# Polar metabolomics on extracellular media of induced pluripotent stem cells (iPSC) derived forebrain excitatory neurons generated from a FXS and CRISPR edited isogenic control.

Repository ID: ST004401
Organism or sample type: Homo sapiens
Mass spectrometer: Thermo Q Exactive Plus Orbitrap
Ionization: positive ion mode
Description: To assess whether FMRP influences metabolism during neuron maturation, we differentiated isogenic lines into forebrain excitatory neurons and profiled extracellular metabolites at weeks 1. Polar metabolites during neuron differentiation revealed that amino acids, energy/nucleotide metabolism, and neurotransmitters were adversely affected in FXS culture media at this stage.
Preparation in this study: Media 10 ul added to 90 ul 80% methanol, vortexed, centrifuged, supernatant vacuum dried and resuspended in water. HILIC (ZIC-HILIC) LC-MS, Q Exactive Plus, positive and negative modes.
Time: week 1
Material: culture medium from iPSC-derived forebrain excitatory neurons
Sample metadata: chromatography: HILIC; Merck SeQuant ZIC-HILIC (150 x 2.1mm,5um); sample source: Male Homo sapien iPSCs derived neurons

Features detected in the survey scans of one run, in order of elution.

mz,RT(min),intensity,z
251.070,4.43,4.0e4,-
310.216,4.43,3.4e4,-
230.139,4.43,3.2e4,-
277.199,4.46,2.0e5,-
102.092,4.46,1.7e5,-
112.051,4.46,1.5e5,-
118.083,4.46,9.0e4,-
197.129,4.46,6.7e4,-
75.056,4.46,6.4e4,-
159.149,4.46,4.7e4,-
144.113,4.46,4.3e4,-
222.085,4.48,3.6e5,-
183.076,4.48,2.3e5,-
205.108,4.48,6.2e4,-
154.061,4.48,5.5e4,-
353.207,4.48,5.5e4,-
227.103,4.48,5.3e4,-
219.134,4.48,5.2e4,-
132.089,4.48,4.3e4,-
83.086,4.48,4.2e4,-
208.181,4.48,4.1e4,-
258.133,4.51,1.3e5,-
134.118,4.51,6.3e4,-
124.041,4.51,5.4e4,-
201.089,4.51,4.6e4,-
132.066,4.53,1.9e5,-
98.060,4.53,1.7e5,-
154.086,4.56,2.5e5,-
155.082,4.56,1.3e5,-
281.107,4.56,1.0e5,-
221.092,4.56,8.1e4,-
249.134,4.56,5.4e4,-
82.066,4.56,4.9e4,-
203.093,4.56,4.4e4,-
175.087,4.56,3.7e4,-
111.056,4.58,5.2e5,1
101.071,4.58,3.2e5,-
149.082,4.58,2.4e5,-
144.102,4.58,2.3e5,-
141.051,4.58,5.5e4,-
264.109,4.58,5.3e4,-
159.076,4.58,4.8e4,-
182.056,4.58,4.5e4,-
149.096,4.58,4.1e4,-
144.077,4.58,4.0e4,-
296.051,4.58,3.7e4,-
315.094,4.58,3.7e4,-
163.075,4.58,3.5e4,-
139.061,4.58,3.2e4,-
140.082,4.60,5.1e5,-
122.071,4.60,3.8e5,-
152.082,4.60,2.2e5,-
176.107,4.60,5.8e4,-
219.124,4.60,5.7e4,-
207.124,4.60,5.1e4,-
126.074,4.60,5.1e4,-
152.093,4.60,3.7e4,-
194.067,4.63,1.6e5,-
119.086,4.63,1.0e5,-
306.128,4.63,9.7e4,-
160.097,4.63,7.5e4,-
234.185,4.63,7.1e4,-
129.055,4.63,4.7e4,-
201.113,4.63,3.6e4,-
198.124,4.63,3.4e4,-
184.097,4.65,1.6e5,-
164.067,4.65,1.2e5,-
283.122,4.65,8.9e4,-
90.055,4.65,8.6e4,-
264.082,4.65,6.3e4,-
124.041,4.65,4.5e4,-
136.056,4.65,4.2e4,-
171.138,4.65,3.6e4,-
215.139,4.68,1.4e5,-
153.077,4.68,1.0e5,-
416.373,4.68,5.2e4,-
125.038,4.68,4.7e4,-
149.074,4.68,4.1e4,-
109.040,4.68,3.9e4,-
143.154,4.70,3.1e5,-
121.084,4.70,3.1e5,-
139.018,4.70,1.9e5,-
137.069,4.70,1.6e5,-
232.118,4.70,6.6e4,-
123.081,4.70,4.7e4,-
132.121,4.72,9.0e4,-
155.093,4.72,7.3e4,-
104.037,4.72,5.8e4,-
101.116,4.72,4.3e4,-
173.129,4.75,6.5e4,-
214.144,4.75,5.3e4,-
99.056,4.77,4.5e5,-
137.046,4.77,3.8e5,-
225.131,4.77,1.8e5,-
87.092,4.77,1.8e5,-
129.066,4.77,1.5e5,-
275.075,4.77,1.4e5,-
118.082,4.77,1.3e5,-
116.107,4.77,1.2e5,-
123.067,4.77,1.1e5,-
168.077,4.77,9.6e4,-
178.098,4.77,9.1e4,-
127.098,4.77,6.8e4,-
145.069,4.77,6.8e4,-
150.091,4.77,5.7e4,-
170.129,4.77,5.2e4,-
218.139,4.80,4.7e5,-
227.085,4.80,1.9e5,-
267.077,4.80,1.6e5,-
186.124,4.80,1.5e5,-
148.097,4.80,1.5e5,-
237.091,4.80,1.2e5,-
169.134,4.80,1.0e5,-
71.061,4.80,6.5e4,-
146.118,4.82,3.8e5,-
182.085,4.82,2.9e5,-
120.094,4.82,2.8e5,-
209.096,4.82,2.2e5,-
76.076,4.82,2.0e5,-
87.056,4.82,1.7e5,-
198.080,4.82,1.6e5,-
212.105,4.82,1.5e5,-
345.087,4.82,1.5e5,-
165.077,4.82,1.3e5,-
114.055,4.82,1.3e5,-
446.168,4.82,9.3e4,-
166.072,4.84,4.0e5,-
119.073,4.84,3.2e5,-
130.086,4.84,2.7e5,-
421.137,4.84,2.5e5,-
193.095,4.84,2.4e5,-
310.128,4.84,1.9e5,-
214.099,4.84,1.8e5,-
172.116,4.87,4.3e5,-
400.101,4.87,1.6e5,-
182.081,4.89,3.7e5,-
120.064,4.89,2.8e5,-
120.104,4.89,1.9e5,-
143.118,4.89,1.7e5,-
166.100,4.92,3.9e5,-
120.089,4.92,3.7e5,-
280.121,4.92,3.0e5,-
391.094,4.92,2.0e5,-
372.102,4.92,1.9e5,-
366.094,4.92,1.8e5,-
154.053,4.92,1.8e5,-
410.139,4.92,1.7e5,-
162.092,4.92,1.4e5,-
518.213,4.94,4.1e5,-
156.077,4.94,2.9e5,-
161.107,4.94,1.8e5,-
228.232,4.94,1.7e5,-
369.112,4.96,4.3e5,-
534.191,4.96,3.1e5,-
208.097,4.96,1.9e5,-
132.081,4.96,1.8e5,-
179.064,4.96,1.8e5,-
79.054,4.96,1.2e5,-
77.039,4.99,4.6e5,-
397.111,4.99,4.2e5,-
411.062,4.99,3.9e5,-
552.164,4.99,3.5e5,-
596.127,4.99,2.6e5,-
304.059,4.99,2.1e5,-
540.195,4.99,1.5e5,-
548.296,5.01,2.0e5,-
213.094,5.01,2.0e5,-
144.084,5.01,2.0e5,-
144.078,5.01,1.9e5,-
245.059,5.01,1.7e5,-
174.128,5.03,1.4e5,-
218.102,5.06,2.9e5,-
214.099,5.06,2.3e5,-
404.217,5.06,2.3e5,-
106.065,5.06,1.6e5,-
281.201,5.06,1.4e5,-
120.040,5.08,3.5e5,-
166.019,5.08,3.2e5,-
94.066,5.08,2.4e5,-
257.147,5.08,2.4e5,-
374.023,5.08,1.8e5,-
204.102,5.08,1.8e5,-
126.092,5.08,1.3e5,-
154.053,5.11,1.9e5,-
220.040,5.11,1.8e5,-
400.244,5.11,1.2e5,-
365.207,5.11,1.2e5,-
276.144,5.13,4.1e5,-
192.102,5.13,2.8e5,-
333.148,5.13,2.1e5,-
108.081,5.13,1.0e5,-
141.066,5.15,1.6e5,-
261.121,5.15,1.3e5,-
154.086,5.15,9.9e4,-
119.084,5.15,9.9e4,-
89.071,5.15,9.8e4,-
100.051,5.15,7.3e4,-
139.098,5.18,4.9e5,-
445.164,5.18,4.2e5,1
253.121,5.18,4.0e5,-
122.097,5.18,2.1e5,-
302.125,5.18,1.8e5,-
187.116,5.18,1.8e5,-
105.045,5.18,1.4e5,-
170.065,5.18,1.2e5,-
137.071,5.18,8.4e4,-
164.071,5.18,8.1e4,-
265.111,5.18,6.7e4,-
137.082,5.20,2.6e5,-
101.108,5.20,2.2e5,-
101.071,5.20,2.2e5,-
102.128,5.20,1.8e5,-
180.102,5.20,1.8e5,-
250.093,5.20,1.7e5,-
145.097,5.20,1.5e5,-
279.159,5.20,1.4e5,-
210.134,5.20,1.1e5,-
204.066,5.20,1.1e5,-
155.082,5.20,9.5e4,-
164.093,5.20,9.4e4,-
164.082,5.20,9.3e4,-
188.093,5.20,9.1e4,-
177.114,5.20,7.6e4,-
428.275,5.20,7.3e4,-
152.107,5.20,6.1e4,-
149.071,5.20,6.1e4,-
105.074,5.20,6.0e4,-
142.097,5.20,6.0e4,-
230.139,5.20,5.6e4,-
527.224,5.20,5.0e4,-
170.081,5.23,4.4e5,-
146.980,5.23,3.7e5,-
131.086,5.23,3.2e5,-
149.023,5.23,3.0e5,-
200.092,5.23,2.6e5,-
156.991,5.23,2.0e5,-
224.114,5.23,1.9e5,-
121.040,5.23,1.9e5,-
152.071,5.23,1.9e5,-
155.154,5.23,1.9e5,-
372.318,5.23,1.6e5,-
213.123,5.23,1.4e5,-
212.084,5.23,1.3e5,-
139.123,5.23,1.2e5,-
157.988,5.23,1.1e5,-
213.160,5.23,1.1e5,-
158.986,5.23,9.5e4,-
135.067,5.23,7.0e4,-
239.149,5.23,6.2e4,-
196.133,5.23,5.5e4,-
98.060,5.25,1.8e5,-
97.992,5.25,1.4e5,-
138.043,5.25,1.1e5,-
250.080,5.25,1.0e5,-
200.054,5.25,7.9e4,-
250.043,5.25,6.2e4,-
173.082,5.25,3.9e4,-
151.098,5.27,2.0e5,-
164.067,5.27,1.4e5,-
87.056,5.27,1.3e5,-
163.112,5.27,8.5e4,-
89.108,5.27,8.2e4,-
182.104,5.27,8.1e4,-
268.104,5.27,7.7e4,-
125.038,5.27,6.3e4,-
100.040,5.27,6.1e4,-
222.111,5.27,6.0e4,-
160.025,5.27,5.9e4,-
176.107,5.27,5.1e4,-
166.072,5.27,5.1e4,-
168.138,5.30,3.1e5,-
175.002,5.30,2.3e5,-
138.066,5.30,1.9e5,-
163.098,5.30,1.9e5,-
114.055,5.30,1.8e5,-
210.112,5.30,1.4e5,-
204.088,5.30,1.2e5,-
178.072,5.30,1.2e5,-
214.144,5.30,1.2e5,-
127.050,5.30,1.1e5,-
157.097,5.30,9.8e4,-
217.097,5.30,8.9e4,-
170.092,5.30,8.9e4,-
158.081,5.30,8.8e4,-
153.077,5.30,7.1e4,-
405.199,5.30,6.9e4,-
165.102,5.30,6.1e4,-
103.087,5.30,5.8e4,-
91.095,5.30,5.0e4,-
139.018,5.32,2.4e5,-
128.954,5.32,2.2e5,-
152.082,5.32,2.0e5,-
145.134,5.32,1.9e5,-
89.079,5.32,1.5e5,-
220.133,5.32,1.3e5,-
174.113,5.32,1.0e5,-
118.090,5.32,9.3e4,-
165.114,5.32,7.1e4,-
209.103,5.32,5.7e4,-
303.123,5.32,5.5e4,-
167.118,5.32,5.1e4,-
130.050,5.35,1.6e5,-
146.081,5.35,1.5e5,-
126.055,5.35,9.5e4,-
84.056,5.35,6.9e4,-
150.055,5.35,6.6e4,-
240.142,5.35,6.5e4,-
99.067,5.35,6.0e4,-
141.051,5.35,5.9e4,-
109.076,5.37,2.5e5,-
149.082,5.37,1.7e5,-
228.098,5.37,1.6e5,-
175.098,5.37,1.3e5,-
110.060,5.37,1.2e5,-
118.082,5.37,1.1e5,-
150.103,5.37,1.1e5,-
268.140,5.37,9.2e4,-
283.122,5.37,7.7e4,-
156.981,5.37,6.4e4,-
126.066,5.39,3.1e5,-
244.118,5.39,2.7e5,-
176.066,5.39,2.7e5,-
178.086,5.39,2.0e5,-
133.099,5.39,1.9e5,-
148.087,5.39,1.4e5,-
186.124,5.39,1.3e5,-
139.087,5.39,1.1e5,-
169.097,5.39,1.0e5,-
267.134,5.39,9.4e4,-
201.160,5.39,6.9e4,-
178.109,5.39,6.2e4,-
132.115,5.39,5.8e4,-
159.149,5.39,4.6e4,-
224.092,5.42,2.5e5,-
370.233,5.42,1.9e5,-
102.092,5.42,1.3e5,-
118.083,5.42,1.2e5,-
514.312,5.42,1.1e5,-
126.103,5.42,1.1e5,-
96.045,5.42,9.6e4,-
117.074,5.42,8.6e4,-
253.085,5.42,8.5e4,-
162.112,5.42,7.1e4,-
210.079,5.42,6.3e4,-
96.081,5.42,5.0e4,-
221.092,5.44,2.1e5,-
130.086,5.44,1.9e5,-
150.077,5.44,1.7e5,-
148.097,5.44,1.3e5,-
175.087,5.44,8.7e4,-
84.045,5.44,8.5e4,-
138.055,5.44,7.5e4,-
502.410,5.44,6.9e4,-
130.098,5.44,6.9e4,-
236.124,5.44,6.6e4,-
111.056,5.47,5.0e5,-
472.176,5.47,3.8e5,-
132.106,5.47,3.8e5,-
137.082,5.47,2.3e5,-
132.094,5.47,2.2e5,-
129.066,5.47,1.7e5,-
241.154,5.47,1.4e5,-
100.076,5.47,1.4e5,-
234.149,5.47,1.3e5,-
132.111,5.47,1.0e5,-
170.117,5.47,8.5e4,-
216.124,5.47,7.3e4,-
169.108,5.47,4.8e4,-
102.067,5.47,4.6e4,-
327.206,5.49,3.6e5,-
107.061,5.49,2.7e5,-
132.116,5.49,1.5e5,-
179.093,5.49,1.4e5,-
172.133,5.49,1.1e5,-
132.087,5.49,1.0e5,-
132.150,5.49,9.5e4,-
150.066,5.49,8.1e4,-
72.045,5.49,7.1e4,-
114.111,5.49,6.2e4,-
205.108,5.49,6.1e4,-
140.071,5.49,6.0e4,-
753.250,5.51,3.8e5,-
759.267,5.51,3.1e5,-
129.139,5.51,1.8e5,-
203.081,5.51,1.6e5,-
132.089,5.51,8.9e4,-
173.100,5.51,8.1e4,-
739.284,5.54,4.0e5,-
976.385,5.54,2.7e5,-
109.076,5.54,2.2e5,-
404.185,5.54,1.8e5,-
195.121,5.54,1.4e5,-
131.162,5.54,1.2e5,-
278.065,5.56,1.9e5,-
88.022,5.56,1.5e5,-
235.075,5.58,4.6e5,-
342.169,5.58,2.8e5,-
302.114,5.58,2.3e5,-
115.123,5.58,1.7e5,-
534.123,5.61,5.2e5,-
